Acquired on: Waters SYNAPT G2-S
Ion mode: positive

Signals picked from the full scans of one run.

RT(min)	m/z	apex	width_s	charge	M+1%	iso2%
0.47	148.0009	2.8e3	6	-	-	-
0.47	386.2677	2.6e3	10	-	-	-
0.47	227.1017	2.5e3	8	-	-	-
0.48	90.9031	7.2e3	17	-	-	-
0.48	447.2413	6.1e3	9	-	-	-
0.48	460.2683	5.3e3	13	-	-	-
0.48	445.2298	2.8e3	5	-	-	-
0.48	157.0996	2.3e3	11	-	-	-
0.48	197.1087	2.3e3	7	-	-	-
0.48	135.9262	2.2e3	10	-	-	-
0.52	131.9297	2.8e4	21	-	-	-
0.52	531.4067	1.9e4	11	1	35	-
0.52	133.9272	1.3e4	19	-	-	-
0.52	135.9375	3.1e3	13	-	-	-
0.52	135.0144	2.3e3	10	-	-	-
0.52	129.9346	2.0e3	14	-	-	-
0.54	127.0727	7.3e3	14	-	-	-
0.54	576.4646	4.8e3	9	1	52	-
0.54	724.5052	4.1e3	8	1	46	-
0.54	89.9929	3.1e3	18	-	-	-
0.54	92.9003	2.3e3	13	-	-	-
0.54	87.9971	2.0e3	22	-	-	-
0.54	188.9598	1.7e3	9	-	-	-
0.55	108.0035	2.4e3	17	-	-	-
0.55	273.9319	2.2e3	17	-	-	-
0.55	341.2662	2.1e3	19	-	-	-
0.55	115.9579	2.0e3	6	-	-	-
0.55	194.8600	1.9e3	11	-	-	-
0.55	103.9746	1.6e3	6	-	-	-
0.57	607.3901	9.8e3	24	-	-	-
0.57	131.0195	5.2e3	24	-	-	-
0.57	241.9820	2.5e3	22	-	-	-
0.57	210.9066	2.1e3	21	-	-	-
0.57	129.0236	2.0e3	12	-	-	-
0.57	255.2183	1.9e3	21	-	-	-
0.57	226.8741	1.7e3	8	-	-	-
0.59	663.4526	5.3e4	22	1	47	13
0.59	521.4201	2.9e4	10	1	36	13
0.59	822.4811	1.1e4	18	1	55	23
0.59	607.3066	5.3e3	18	-	-	-
0.59	573.3576	4.1e3	21	1	53	62
0.59	708.5102	3.0e3	16	-	-	-
0.59	520.4196	2.8e3	14	-	-	-
0.59	591.3331	2.3e3	23	-	-	-
0.59	590.3387	2.1e3	13	-	-	-
0.59	185.9812	1.6e3	8	-	-	-
0.60	609.4016	2.1e3	10	-	-	-
0.60	609.3057	1.9e3	7	-	-	-
0.62	685.4341	2.0e4	26	1	47	12
0.62	605.3084	9.1e3	22	-	-	-
0.62	538.1608	2.9e3	5	-	-	-
0.62	130.9332	1.8e3	14	-	-	-
0.62	595.3512	1.6e3	9	-	-	-
0.62	524.3819	1.5e3	9	-	-	-
0.64	238.8311	1.7e3	8	-	-	-
0.64	536.3361	1.7e3	19	-	-	-
0.67	165.9749	2.0e3	15	-	-	-
0.67	609.3818	1.5e3	8	-	-	-
0.67	657.3214	1.3e3	5	-	-	-
0.69	703.4116	2.4e3	20	-	-	-
0.69	538.5487	2.3e3	8	-	-	-
0.69	534.8867	2.2e3	13	-	-	-
0.69	721.5058	1.7e3	12	-	-	-
0.69	552.3316	1.6e3	19	-	-	-
0.69	537.6728	1.4e3	8	-	-	-
0.71	608.3096	1.9e3	14	-	-	-
0.71	538.5773	1.9e3	7	-	-	-
0.71	146.9745	1.8e3	16	-	-	-
0.71	370.1964	1.8e3	16	-	-	-
0.71	144.0202	1.6e3	18	-	-	-
0.71	112.0866	1.5e3	7	-	-	-
0.72	537.4549	2.2e3	16	-	-	-
0.72	526.3951	1.9e3	16	-	-	-
0.72	519.4143	1.9e3	8	-	-	-
0.72	250.9294	1.6e3	11	-	-	-
0.72	483.3685	1.6e3	11	-	-	-
0.74	565.4335	3.8e3	9	-	-	-
0.74	193.0894	2.1e3	20	-	-	-
0.74	402.1461	1.8e3	22	-	-	-
0.74	576.4007	1.7e3	14	-	-	-
0.76	534.3851	3.3e3	20	-	-	-
0.76	579.3312	1.7e3	5	-	-	-
0.76	538.2581	1.7e3	9	-	-	-
0.76	340.3544	1.6e3	6	-	-	-
0.78	571.3568	2.2e3	13	-	-	-
0.79	538.5526	1.9e3	7	-	-	-
0.79	832.4990	1.6e3	11	-	-	-
0.79	392.1561	1.5e3	7	-	-	-
0.79	402.3575	1.4e3	10	-	-	-
0.79	652.4091	1.4e3	15	-	-	-
0.79	201.0062	1.2e3	10	-	-	-
0.83	538.3305	2.2e3	16	-	-	-
0.83	331.2223	2.1e3	21	-	-	-
0.83	602.3705	1.5e3	9	-	-	-
0.85	876.5281	1.3e3	13	-	-	-
0.85	716.5504	1.2e3	8	-	-	-
0.86	215.9149	3.0e3	12	-	-	-
0.88	193.9305	1.8e3	4	-	-	-
